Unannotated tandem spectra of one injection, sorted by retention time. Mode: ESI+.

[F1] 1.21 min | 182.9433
163.046 100
165.009 19
123.123 15
125.024 12
139.001 9
179.087 8
141.967 8
120.928 6
110.966 5
117.053 5

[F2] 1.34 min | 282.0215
265.208 100
247.199 95
263.192 65
208.081 65
180.046 60
205.042 37
249.007 36
177.008 33
163.172 31
245.185 29
152.995 28
186.985 26
109.103 22
169.006 22
261.986 19
235.067 17
162.024 15
182.146 15

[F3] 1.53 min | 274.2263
242.020 100
256.018 15
243.035 11

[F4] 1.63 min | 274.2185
241.997 100
243.044 12
255.966 12
256.153 5

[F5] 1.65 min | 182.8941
163.028 100
125.023 15
134.985 13
121.056 12
123.095 8
139.076 8
117.013 8
111.026 6
141.947 6
165.018 4
139.928 3

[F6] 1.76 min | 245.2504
183.074 100
217.089 32
120.043 25
224.936 15
183.944 8
197.239 7
164.997 6
163.075 6
147.046 6
227.743 6
224.266 6
216.747 5
209.077 5
189.020 4
227.162 4
217.772 4
225.865 4
184.918 4

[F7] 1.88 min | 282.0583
247.195 100
179.996 73
263.156 71
265.196 70
205.067 54
245.142 35
163.085 34
249.100 27
135.084 24
262.079 23
182.064 21
264.125 20
111.076 19
151.073 19
231.066 18
244.133 17
181.079 16
123.066 15

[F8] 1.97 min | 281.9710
247.210 100
180.040 82
265.244 77
263.124 70
245.174 39
205.042 34
248.977 32
181.081 21
107.118 20
151.107 19
109.073 19
264.159 16
135.167 15
165.047 13
182.062 12
225.982 12
207.123 12
206.051 11

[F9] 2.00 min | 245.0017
183.083 100
120.073 27
165.055 19
226.104 18
217.085 17
225.073 9
224.804 9
188.835 6
147.147 6
226.958 5
199.055 5
227.973 4
187.073 4
215.118 4
133.053 4
124.054 4
228.929 3
185.147 3

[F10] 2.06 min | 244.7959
183.033 100
217.005 21
120.047 19
226.001 13
184.033 11
225.127 8
165.022 6
209.071 6
183.825 4
186.127 4
199.152 4
164.052 4
187.047 3
163.040 3

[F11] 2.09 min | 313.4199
299.859 100
137.056 90
294.893 89
257.207 88
295.938 78
292.062 77
300.036 76
272.857 69
290.997 62
268.054 54
269.834 52
123.101 48
271.147 43
243.059 42
220.897 42
240.302 41
203.084 41
289.712 39

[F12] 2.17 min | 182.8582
163.023 100
124.991 9
123.077 6
107.053 5
164.063 5
121.062 5
147.147 4
141.957 4
119.024 3
135.046 3
144.931 3

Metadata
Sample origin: Fungi
MS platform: amaZon X
Preparation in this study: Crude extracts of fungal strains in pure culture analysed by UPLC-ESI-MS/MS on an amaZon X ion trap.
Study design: Crude extracts of many fungal strains isolated from plant root endosphere were profiled by UPLC-ESI-MS/MS for chemotaxonomy. Each run is a different strain in pure culture.
Setting: root endosphere isolate
Material: crude extract of pure fungal culture
Method: UPLC-ESI-MS/MS, amaZon X
Title: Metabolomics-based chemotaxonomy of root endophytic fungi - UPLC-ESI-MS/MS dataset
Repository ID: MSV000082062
